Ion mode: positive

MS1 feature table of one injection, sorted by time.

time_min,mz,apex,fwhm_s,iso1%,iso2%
18.41,247.850,8.1e0,4,-,-
18.42,159.972,3.1e1,3,-,-
18.42,310.841,1.8e1,5,-,-
18.42,140.959,1.3e1,5,-,-
18.43,263.861,2.6e1,7,-,-
18.43,100.935,1.4e1,3,-,-
18.43,140.989,1.0e1,5,-,-
18.43,408.776,2.1e1,3,-,-
18.43,130.012,1.0e1,5,-,-
18.44,139.969,5.0e1,9,-,-
18.44,340.833,8.4e0,4,-,-
18.45,117.939,3.4e1,13,-,-
18.47,154.970,2.2e1,5,-,-
18.47,105.959,6.1e0,6,-,-
18.48,258.880,5.9e1,13,-,-
18.48,186.958,5.1e1,7,-,-
18.48,135.949,2.4e1,7,-,-
18.49,100.518,7.1e0,6,-,-
18.49,159.970,3.3e1,4,-,-
18.51,131.929,6.6e0,5,-,-
18.52,139.964,3.8e1,7,-,-
18.53,158.004,2.4e1,4,-,-
18.53,114.977,2.0e1,6,-,-
18.53,125.974,6.2e0,3,-,-
18.54,258.875,4.4e1,4,-,-
18.54,146.943,2.5e1,8,-,-
18.54,156.965,1.2e1,5,-,-
18.55,140.961,1.1e1,7,-,-
18.57,107.954,1.8e1,14,-,-
18.58,303.875,1.3e1,2,-,-
18.59,213.916,6.1e0,3,-,-
18.60,287.884,1.1e1,3,-,-
18.60,291.863,9.1e0,5,-,-
18.61,102.023,8.1e0,9,-,-
18.63,246.858,2.9e1,6,-,-
18.63,195.917,1.2e1,5,-,-
18.65,158.002,1.4e1,3,-,-
18.65,103.973,6.1e0,5,-,-
18.66,241.880,1.4e1,4,-,-
18.66,338.820,1.0e1,8,-,-
18.67,107.959,1.6e1,7,-,-
18.67,106.993,1.0e1,6,-,-
18.67,102.017,6.1e0,5,-,-
18.69,135.949,2.6e1,6,-,-
18.70,408.768,1.7e1,6,-,-
18.70,115.974,1.1e1,6,-,-
18.70,137.976,8.1e0,5,-,-
18.70,111.989,5.8e0,3,-,-
18.71,143.965,4.2e1,4,-,-
18.71,112.960,1.4e1,8,-,-
18.72,114.965,2.3e1,4,-,-
18.74,107.954,2.1e1,4,-,-
18.74,100.941,1.7e1,4,-,-
18.76,142.966,3.4e1,5,-,-
18.78,241.875,1.6e1,5,-,-
18.78,140.966,9.1e0,7,-,-
18.78,156.963,8.7e0,6,-,-
18.79,263.859,2.2e1,8,-,-
18.79,154.968,9.6e0,3,-,-
18.79,218.872,6.1e0,3,-,-
18.80,107.958,2.4e1,8,-,-
18.81,106.994,7.1e0,4,-,-
18.82,136.951,8.1e0,2,-,-
18.82,102.018,8.1e0,7,-,-
18.83,135.945,2.7e1,6,-,-
18.83,108.962,7.1e0,2,-,-
18.84,100.937,2.5e1,7,10,-
18.84,146.937,2.4e1,10,-,-
18.85,117.941,4.3e1,25,-,-
18.85,158.004,8.9e0,5,-,-
18.86,112.962,1.1e1,4,-,-
18.87,408.764,1.1e1,7,-,-
18.87,156.969,6.1e0,7,-,-
18.87,139.022,8.1e0,4,-,-
18.88,143.962,4.2e1,7,-,-
18.88,135.950,3.9e1,13,-,-
18.88,195.912,1.1e1,4,-,-
18.88,101.971,5.9e0,6,-,-
18.90,142.962,2.8e1,9,-,-
18.90,137.971,7.1e0,6,-,-
18.91,111.035,6.1e0,5,-,-
18.92,107.958,2.3e1,4,-,-
18.92,217.853,9.1e0,6,-,-
18.92,111.972,8.1e0,5,-,-
18.92,149.956,6.1e0,3,-,-
18.94,163.938,1.1e1,3,-,-
18.95,146.941,3.5e1,4,-,-
18.95,137.966,6.1e0,3,-,-
18.96,112.958,7.1e0,4,-,-
18.96,115.968,7.1e0,5,-,-
18.97,145.935,4.3e1,9,-,-
18.97,142.966,2.3e1,4,-,-
18.98,186.957,2.9e1,5,-,-
19.00,139.971,2.3e1,5,-,-
19.00,100.937,2.3e1,19,-,-
19.02,158.000,9.4e0,4,-,-
19.03,453.776,8.1e0,5,-,-
19.04,111.976,1.0e1,3,-,-
19.04,159.967,1.3e1,4,-,-
19.06,107.000,7.1e0,3,-,-
19.07,145.931,3.1e1,3,-,-
19.07,114.982,7.1e0,7,-,-
19.08,142.960,1.7e1,4,-,-
19.08,137.970,6.1e0,7,-,-
19.12,146.940,2.4e1,13,-,-
19.13,303.869,9.1e0,4,-,-
19.14,139.966,1.8e1,9,-,-
19.14,182.972,1.1e1,5,-,-
19.14,139.022,6.1e0,5,-,-
19.15,107.958,2.1e1,3,-,-
19.15,142.959,1.6e1,3,-,-
19.15,102.019,1.1e1,6,-,-
19.19,135.951,3.2e1,3,-,-
19.19,235.873,6.1e0,3,-,-
19.20,128.955,4.7e1,10,-,-
19.20,101.967,7.1e0,2,-,-
19.21,142.964,2.3e1,5,-,-
19.21,107.954,2.2e1,5,-,-
19.24,146.937,2.1e1,4,-,-
19.24,112.960,7.1e0,9,-,-
19.25,149.026,6.1e0,4,-,-
19.26,246.853,1.3e1,4,-,-
19.26,128.952,3.0e1,3,-,-
19.26,186.955,2.4e1,3,-,-
19.28,135.948,3.3e1,9,-,-
19.28,116.956,9.1e0,9,-,-
19.29,140.964,9.9e0,5,-,-
19.29,130.014,8.3e0,5,-,-
19.30,117.939,4.6e1,17,-,-
19.30,142.962,2.6e1,4,-,-
19.31,145.932,4.0e1,4,-,-
19.34,141.001,7.3e0,5,-,-
19.35,186.959,2.7e1,8,-,-
19.35,139.965,1.7e1,4,-,-
19.37,163.945,1.8e1,6,-,-
19.37,158.008,1.1e1,5,-,-
19.37,106.994,8.1e0,4,-,-
19.39,263.855,1.3e1,3,-,-
19.41,184.987,8.1e0,4,-,-
19.43,146.938,1.6e1,5,-,-
